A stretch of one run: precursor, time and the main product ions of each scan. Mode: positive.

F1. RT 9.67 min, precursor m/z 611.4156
[
135.0020   1
158.9620   1
173.1516   1
184.8861   1
200.9496   3
226.9473   2
252.8723   1
281.2386   1
282.2740   1
320.8584   1
336.9255   1
371.2336   1
607.8863   1
608.1489   2
608.4000   1
609.3026   2
609.3942   2
609.6298   2
609.8889   1
611.4146   100
]

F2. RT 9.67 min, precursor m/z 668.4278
[
89.0590   4
90.9744   6
157.1181   4
158.9617   15
226.9474   27
467.3044   4
505.3319   5
622.0157   11
633.3332   6
638.9023   6
644.0859   22
644.4214   24
644.7514   15
645.0921   4
649.9123   11
650.1579   18
650.4114   18
650.6628   14
664.9238   6
665.1698   7
665.4247   6
665.4631   9
665.9458   10
666.1962   14
666.4504   11
666.6985   9
668.4284   100
]

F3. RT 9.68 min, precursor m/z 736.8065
[
90.9770   4
117.0892   4
157.1030   4
158.9639   5
226.9485   32
265.9576   4
362.9226   4
454.2816   5
467.2967   4
682.7770   5
688.4468   4
699.8729   6
719.4490   11
719.7050   8
719.9438   8
720.2079   4
720.4544   4
733.4481   4
733.5103   5
733.9712   4
734.1187   7
734.2316   5
734.4673   20
734.7183   6
734.8057   10
734.9730   5
735.1487   10
736.8065   100
]

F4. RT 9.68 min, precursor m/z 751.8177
[
117.0893   4
158.9625   3
175.1311   4
216.9181   4
226.9489   11
337.0936   2
621.4077   3
708.6836   4
719.7103   5
725.4846   30
725.7186   2
725.8215   55
726.1559   35
726.4897   14
726.8290   8
727.4562   5
731.2084   3
731.4623   4
734.2136   3
734.4659   4
748.4232   2
748.4796   12
748.9814   8
749.3517   2
749.4864   25
749.9387   5
749.9925   30
751.8184   100
]

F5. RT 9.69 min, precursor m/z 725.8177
[
117.0884   2
186.1204   2
226.9467   2
320.8559   2
380.2396   2
389.2458   2
409.2585   2
438.2755   3
438.7839   2
447.2845   3
467.7993   2
496.3237   3
525.3405   3
563.3640   2
690.4600   5
690.9603   2
691.4548   2
707.4592   2
708.4390   3
708.6890   4
708.9451   2
722.1317   18
722.4676   27
722.8005   20
723.1340   9
723.4667   4
723.7983   2
725.8198   100
]

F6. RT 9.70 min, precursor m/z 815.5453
[
117.0895   2
157.1187   1
175.1300   1
186.1208   1
226.9468   1
233.1723   1
313.1896   1
331.2020   1
389.2424   1
447.2839   2
505.3254   2
563.3663   1
621.4062   2
679.4421   1
737.4885   1
766.4979   1
766.8204   1
786.5201   2
787.0275   2
795.5159   1
795.8407   1
796.5260   1
800.2513   1
811.7491   1
812.5087   1
813.4771   1
813.9802   1
815.5451   100
]

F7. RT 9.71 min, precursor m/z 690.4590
[
157.1202   1
158.9605   2
216.9185   2
226.9489   6
357.2702   1
371.2336   1
644.0818   2
655.8365   1
668.0915   6
668.4271   3
668.7592   3
669.1000   2
671.9230   1
672.1764   2
672.4269   2
673.4247   1
675.4305   1
675.9286   1
676.1752   1
686.6833   2
686.9321   3
687.1475   2
687.1924   2
687.4293   3
688.1099   7
688.4412   8
688.7742   6
690.4598   100
]

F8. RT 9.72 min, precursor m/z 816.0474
[
117.0886   2
157.1022   1
175.1286   1
186.1202   1
233.1700   1
389.2442   2
447.2848   2
505.3244   2
563.3635   2
621.4055   2
622.4131   1
679.4473   1
680.4507   1
737.4846   1
795.5212   1
814.5301   2
816.0464   100
]

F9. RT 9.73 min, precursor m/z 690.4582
[
157.1167   2
158.9591   2
216.9212   2
226.9469   5
625.4088   1
644.0823   1
644.4089   1
655.3411   2
668.0894   3
668.4217   2
668.7617   2
669.1019   2
669.4345   2
672.1750   2
672.4245   1
672.6731   1
675.4241   1
675.6758   1
686.6824   2
686.9343   5
687.1802   4
687.4348   4
687.5125   1
688.1038   3
688.4371   4
688.7787   5
688.9262   1
690.4592   100
]

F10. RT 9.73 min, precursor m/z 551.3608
[
158.9604   1
447.2844   2
467.8023   1
482.9419   1
551.3608   100
]

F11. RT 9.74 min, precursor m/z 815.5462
[
117.0884   1
157.1028   1
157.1178   1
175.1294   1
186.1218   1
331.2041   1
389.2437   1
447.2834   2
505.3258   2
563.3657   2
621.4073   1
622.4114   1
679.4462   1
737.4886   1
795.5273   1
815.5469   100
]

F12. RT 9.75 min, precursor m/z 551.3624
[
90.9757   1
117.0878   1
158.9639   1
184.8862   1
226.9460   1
389.2404   2
409.2646   1
438.2839   1
447.2807   1
505.3348   1
551.3609   100
]

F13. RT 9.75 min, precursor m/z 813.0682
[
115.0731   18
117.0887   74
157.1001   42
157.1199   30
175.1308   66
186.1213   65
215.1447   23
226.9484   19
233.1696   39
244.1627   22
273.1836   18
313.1940   26
331.2045   34
389.2458   78
447.2860   100
448.2869   25
505.3245   86
506.3294   27
563.3662   89
564.3734   35
621.4055   88
622.4108   28
679.4476   79
680.4528   33
737.4879   56
738.4927   24
795.5287   52
796.5264   25
]

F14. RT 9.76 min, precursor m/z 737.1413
[
117.0885   5
158.9632   9
186.1237   4
226.9472   29
294.9352   3
362.9220   4
380.2432   4
438.2876   4
454.2816   4
679.4539   3
693.1161   5
713.4388   4
716.7807   6
717.1323   3
719.4507   5
719.9501   5
733.4433   4
733.5058   27
733.9648   7
734.1208   7
734.2117   5
734.4929   15
734.7115   6
734.8137   3
734.9763   3
735.1503   6
735.4931   49
737.1437   100
]

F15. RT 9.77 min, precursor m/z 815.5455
[
117.0890   1
157.1009   1
175.1293   1
186.1214   1
389.2438   1
447.2830   2
505.3255   1
563.3661   1
621.4055   1
622.4104   1
679.4481   1
737.4884   1
795.5297   1
815.5462   100
]

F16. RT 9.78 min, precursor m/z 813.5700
[
99.0779   22
115.0734   17
117.0890   67
157.1016   34
157.1193   39
175.1292   51
186.1207   53
233.1690   33
313.1941   29
331.2029   24
371.2340   17
389.2458   65
390.2482   19
447.2843   100
448.2874   22
503.3040   17
505.3278   83
506.3293   23
563.3648   95
564.3713   27
621.4075   75
622.4070   22
679.4460   77
680.4526   25
737.4847   73
738.4914   22
795.5298   46
796.5276   16
]

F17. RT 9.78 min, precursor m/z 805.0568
[
87.0431   11
115.0726   12
117.0894   36
157.1017   17
157.1192   21
175.1301   34
186.1206   18
226.9477   26
233.1680   23
313.1927   14
331.2021   13
389.2442   38
447.2833   53
505.3249   38
563.3658   34
564.3686   12
621.4051   32
622.4080   10
679.4467   28
680.4532   14
737.4888   22
785.5050   13
795.5291   18
801.1875   15
801.5240   12
802.8712   60
803.2076   100
803.5418   76
]

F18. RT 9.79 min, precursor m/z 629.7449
[
117.0909   5
158.9609   16
175.1293   3
216.9209   4
226.9471   33
563.3615   4
605.3808   5
605.7067   3
609.3908   12
609.7238   8
616.8969   5
617.3939   6
626.4052   3
626.4590   4
626.9088   3
627.3833   5
627.4314   5
627.4711   4
627.6381   4
627.7140   5
627.8961   46
628.1414   42
629.7421   100
]

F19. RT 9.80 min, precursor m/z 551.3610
[
331.2014   1
371.2356   1
380.2432   1
389.2419   2
409.2562   1
447.2830   2
505.3225   2
551.3608   100
]

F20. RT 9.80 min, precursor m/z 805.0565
[
99.0783   12
117.0886   36
157.1027   16
157.1193   21
175.1298   37
186.1219   16
226.9470   23
233.1708   20
313.1933   15
331.2034   17
389.2441   45
390.2449   11
447.2846   51
505.3235   55
563.3669   42
564.3646   11
621.4062   38
622.4139   12
679.4474   38
680.4495   14
737.4877   26
785.8411   17
795.5229   18
801.1866   21
801.5211   23
802.8721   64
803.2042   100
803.5403   75
]

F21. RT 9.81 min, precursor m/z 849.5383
[
815.5461   100
816.0479   87
816.5492   54
817.0515   19
817.5479   5
]

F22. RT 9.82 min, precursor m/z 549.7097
[
158.9619   27
184.8871   20
331.2057   42
371.2337   24
389.2450   48
438.2776   41
447.2849   100
448.2869   26
467.3019   27
505.3222   51
506.3256   34
546.3646   23
]

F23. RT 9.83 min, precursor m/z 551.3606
[
175.1287   1
313.1906   1
331.2009   1
389.2422   2
390.2504   1
409.2552   1
438.2710   1
447.2871   2
448.2853   1
505.3226   1
551.3606   100
]

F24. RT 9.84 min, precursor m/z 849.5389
[
814.5399   6
815.5457   100
816.0475   90
816.5477   55
817.0476   17
817.5581   6
]

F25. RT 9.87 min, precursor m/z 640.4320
[
173.1495   1
226.9467   1
265.9581   1
337.0970   1
614.7323   1
636.9206   1
637.1765   3
637.4261   2
637.6696   1
637.9269   1
638.4109   1
638.7473   1
640.4336   100
]

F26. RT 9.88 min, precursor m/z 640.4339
[
115.1087   1
129.9840   1
158.9621   1
173.1507   1
226.9472   1
265.9608   1
636.9282   1
637.1710   1
637.4185   2
637.6774   1
637.9207   1
638.0820   1
638.7462   1
640.4334   100
]

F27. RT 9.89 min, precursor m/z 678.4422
[
158.9633   5
200.9461   4
226.9462   7
336.9234   3
337.0980   9
357.2723   3
365.1270   16
366.1342   4
640.9396   11
641.4357   6
641.9448   3
654.7571   3
658.0881   4
658.4194   5
658.7503   3
659.0839   2
664.4131   4
664.6688   3
664.9252   2
665.1721   3
665.4122   3
675.4260   13
675.6758   25
675.9266   17
676.1815   7
676.4414   7
676.8252   4
678.4404   100
]

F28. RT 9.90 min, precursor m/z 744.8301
[
226.9465   7
265.9577   3
351.2202   3
389.2408   2
409.2570   3
438.2816   4
447.2849   3
467.3025   3
496.8281   3
525.3397   3
679.4438   3
725.4783   6
725.8157   7
726.1542   5
727.1484   3
737.4981   2
741.3785   3
741.4822   55
741.7208   3
741.8124   51
741.9922   20
742.1479   43
742.3895   3
742.4857   25
742.8137   6
742.9985   4
743.1385   3
744.8315   100
]

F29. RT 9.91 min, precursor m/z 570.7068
[
90.9767   3
129.9860   3
135.0018   1
158.9607   4
175.1284   1
226.9480   6
252.8655   1
265.9539   1
313.1913   1
337.0948   1
351.2182   1
380.2411   1
505.3251   2
567.3833   2
570.7062   100
]

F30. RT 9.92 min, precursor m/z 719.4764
[
157.1199   2
158.9625   2
226.9475   4
243.9356   2
389.2410   1
496.3173   1
525.3412   1
554.3618   1
664.0905   1
673.0953   2
673.7705   1
679.4389   2
693.1133   4
693.4423   2
698.9567   1
700.9325   2
701.1882   2
701.4384   2
701.6928   1
703.7128   1
703.9572   1
716.7903   5
717.1235   6
717.4545   7
717.7953   5
719.4794   100
]

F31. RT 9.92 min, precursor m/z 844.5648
[
117.0894   1
157.1012   1
157.1200   1
175.1303   1
186.1216   1
215.1433   1
226.9466   1
233.1710   1
389.2415   1
445.2722   1
447.2838   2
505.3264   2
563.3644   2
621.4073   1
622.4091   1
679.4453   2
680.4482   1
738.4899   1
795.5258   1
815.5450   2
816.0452   1
820.1968   1
841.5677   5
841.9001   5
842.2342   5
842.5708   2
842.9064   1
844.5657   100
]

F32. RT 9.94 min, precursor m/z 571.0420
[
90.9746   1
129.9854   1
158.9598   2
226.9472   2
252.8714   1
331.1961   1
337.0988   1
351.7181   1
371.2362   1
389.2414   1
409.2587   1
429.2754   1
438.2749   1
447.2815   1
467.3007   1
496.3159   1
505.3192   2
525.3409   1
563.3652   1
564.3629   1
569.3038   1
569.3506   1
571.0412   100
]

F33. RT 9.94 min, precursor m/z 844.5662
[
117.0893   1
157.1022   1
157.1172   1
175.1300   1
186.1207   2
226.9470   1
233.1705   1
389.2424   1
447.2842   2
505.3257   2
563.3633   1
621.4095   2
679.4467   1
737.4908   1
738.4905   1
795.5259   1
815.5494   1
816.0454   1
820.1932   1
841.5683   2
841.9013   3
842.2332   3
842.5638   1
842.9022   1
844.5653   100
]

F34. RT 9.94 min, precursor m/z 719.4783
[
157.1226   2
158.9595   1
226.9466   5
447.2770   1
663.7607   1
664.1110   1
673.1009   1
678.0956   1
679.4415   1
686.4310   1
693.1105   1
700.9440   1
701.1875   3
701.4442   3
701.6932   2
701.9525   1
716.2029   1
716.4545   2
716.7860   3
717.1227   4
717.4577   5
717.7973   3
719.4791   100
]

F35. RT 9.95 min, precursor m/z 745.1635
[
117.0896   3
200.9468   2
226.9476   4
265.9579   2
409.2583   2
438.2813   4
447.2844   2
467.3044   3
496.3174   2
505.3266   2
554.3669   2
621.4091   3
679.4479   2
725.4837   3
725.8125   2
726.8081   3
727.1406   3
727.4820   2
737.4866   2
741.4775   22
741.8113   37
742.1472   28
742.4838   15
742.8160   5
743.1489   2
743.3909   2
743.4836   2
745.1650   100
]

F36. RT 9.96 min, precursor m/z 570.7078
[
90.9728   1
117.0901   1
158.9619   1
226.9489   1
371.2287   1
389.2451   1
438.2790   1
447.2810   2
505.3244   1
563.3692   1
570.7072   100
]

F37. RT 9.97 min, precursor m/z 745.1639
[
226.9475   3
265.9591   3
313.1950   2
371.2365   2
389.2408   2
409.2614   2
438.2785   3
467.3004   4
496.3189   3
525.3436   2
554.3653   2
583.3799   2
679.4502   2
712.2012   2
725.4800   2
725.8218   2
726.1489   2
726.7990   2
727.1386   4
727.4650   2
737.4916   2
741.4753   19
741.8138   36
742.1465   27
742.4857   12
742.8163   7
743.5013   3
745.1659   100
]

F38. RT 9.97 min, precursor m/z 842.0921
[
99.0783   24
117.0884   60
157.1176   32
175.1297   60
186.1208   46
215.1407   35
226.9474   73
233.1714   37
244.1614   24
331.2045   33
362.9197   28
389.2453   77
430.9069   32
447.2848   92
448.2867   25
505.3247   85
506.3266   33
563.3655   100
564.3690   26
621.4043   94
622.4155   25
679.4471   72
680.4485   38
737.4844   73
738.4930   34
795.5314   57
796.5375   27
819.8634   28
]

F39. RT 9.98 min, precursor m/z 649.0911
[
117.0869   3
158.9599   5
164.9183   3
226.9465   6
337.0980   26
338.1005   5
371.2327   3
409.2616   2
447.2902   4
496.3239   3
563.3582   2
624.7344   3
628.7343   9
629.0724   6
629.3993   3
631.6470   2
631.9006   4
632.1447   3
645.4819   3
646.1639   4
646.4032   5
646.4916   4
646.6567   4
647.4446   6
649.0906   100
]

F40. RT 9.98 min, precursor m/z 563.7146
[
90.9759   33
117.0873   11
158.9609   73
175.1302   10
184.8868   8
226.9465   100
252.8708   7
313.1890   8
331.2086   8
351.2192   11
351.7214   8
371.2343   13
380.2387   13
389.2437   39
390.2454   8
409.2591   35
409.7611   14
438.2825   18
438.7809   10
447.2831   32
448.2882   10
467.2992   18
487.3082   9
496.3191   21
505.3252   21
525.3397   13
525.8435   9
561.3558   9
]

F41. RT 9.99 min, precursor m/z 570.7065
[
226.9464   1
313.1944   1
331.2037   1
389.2448   1
409.2575   1
438.2786   1
447.2833   2
505.3225   1
563.3622   1
570.7073   100
]

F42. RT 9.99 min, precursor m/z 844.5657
[
117.0888   1
157.1010   1
157.1184   1
175.1296   1
186.1199   1
233.1706   1
389.2439   1
447.2846   2
505.3253   1
563.3639   1
621.4056   1
622.4088   1
679.4434   1
737.4896   1
738.4930   1
795.5274   1
841.5651   1
841.9026   1
842.2353   1
842.5735   1
844.5652   100
]

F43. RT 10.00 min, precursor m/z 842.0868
[
99.0785   26
117.0886   70
157.1021   36
157.1183   26
175.1302   53
186.1203   52
215.1427   26
226.9470   44
233.1706   34
244.1613   22
331.2039   23
362.9188   24
389.2435   69
390.2457   18
447.2837   82
448.2880   24
505.3253   100
506.3254   20
563.3641   88
564.3707   31
621.4044   79
622.4050   27
679.4448   74
680.4473   33
737.4888   58
738.4901   25
795.5241   49
796.5280   26
]

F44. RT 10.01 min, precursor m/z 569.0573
[
90.9751   16
117.0857   9
158.9610   57
175.1289   6
226.9469   100
313.1928   9
331.2011   10
351.2218   6
380.2444   10
380.7415   6
389.2414   21
409.2584   10
438.2751   7
447.2820   17
448.2852   6
505.3235   23
563.3623   15
564.3646   6
567.2864   8
]

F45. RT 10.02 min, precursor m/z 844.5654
[
117.0890   1
157.1006   1
175.1295   1
186.1204   1
389.2440   1
447.2849   1
505.3235   1
563.3636   1
621.4040   1
622.4094   1
679.4475   1
680.4475   1
737.4885   1
795.5265   1
841.5648   1
841.8988   1
842.2307   1
844.5653   100
]

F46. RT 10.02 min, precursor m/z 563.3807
[
90.9751   27
117.0884   25
157.1020   17
158.9624   94
175.1308   14
226.9487   100
313.1945   18
331.1990   19
342.2125   19
351.2213   18
371.2315   20
380.2387   29
380.7352   13
389.2430   57
390.2448   14
409.2576   38
409.7636   27
438.2782   25
438.7856   28
447.2831   65
448.2895   15
467.3019   15
467.8046   12
496.3199   24
505.3203   33
506.3229   12
525.3351   13
561.3854   15
]

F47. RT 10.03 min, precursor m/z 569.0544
[
90.9750   23
158.9615   72
175.1306   8
226.9468   100
313.1935   10
331.2005   11
380.2407   7
389.2435   27
390.2455   7
409.2578   12
409.7609   7
438.2805   9
438.7867   7
447.2851   31
467.2989   8
496.3221   7
496.8195   8
505.3270   27
563.3661   27
564.3677   7
567.2891   7
]

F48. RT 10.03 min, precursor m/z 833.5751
[
81.0297   22
99.0786   22
117.0884   76
157.1000   26
157.1193   30
175.1292   67
186.1203   30
226.9475   70
233.1702   39
313.1925   22
331.2012   22
371.2332   19
389.2416   52
447.2831   81
505.3280   79
563.3664   75
564.3672   19
621.4077   62
622.4057   22
679.4492   56
680.4484   23
737.4866   56
738.4852   23
795.5270   33
829.5425   47
830.0445   100
830.5469   61
831.0471   29
]

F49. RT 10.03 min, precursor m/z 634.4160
[
90.9745   7
158.9622   20
226.9473   46
227.9521   3
294.9294   2
320.8575   2
614.0588   4
614.3934   4
614.7363   4
620.6489   3
631.0463   2
631.3974   20
631.6460   22
631.8983   19
632.1537   9
632.4048   8
632.6120   3
632.9022   2
634.4149   100
]

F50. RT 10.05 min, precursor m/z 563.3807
[
90.9742   21
117.0880   28
158.9603   64
175.1299   23
184.8866   12
226.9475   100
313.1936   17
331.2019   9
351.2158   22
371.2341   16
380.2385   22
389.2421   50
409.2602   33
409.7588   17
410.2611   10
438.2819   49
447.2827   47
448.2817   12
467.3020   22
467.8009   20
496.3188   28
496.8243   13
503.3148   10
505.3231   26
554.3683   11
560.6948   21
561.0283   11
561.3797   21
]

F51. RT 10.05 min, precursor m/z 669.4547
[
90.9737   2
129.9860   2
158.9591   6
173.1492   2
197.9713   1
226.9479   14
265.9585   4
622.0159   2
633.3207   1
633.8300   1
648.7547   2
649.1022   2
649.4215   3
649.8875   1
653.6607   2
653.9201   1
665.9411   4
666.0878   1
666.1935   5
666.4537   5
666.5792   1
666.7025   4
666.9444   3
667.1965   1
667.4138   2
667.7492   2
667.9207   12
669.4543   100
]

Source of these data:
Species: Homo sapiens
Acquired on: impact
Run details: clinical group: healthy; extract: methanol-water (1:1); material: feces; method: C18 reverse phase, positive ESI, Bruker Maxis Impact
Study: SEED Grants - - Fecal
Tags: GNPS, SEED Grants, Metabolomics, Fecal
Accession: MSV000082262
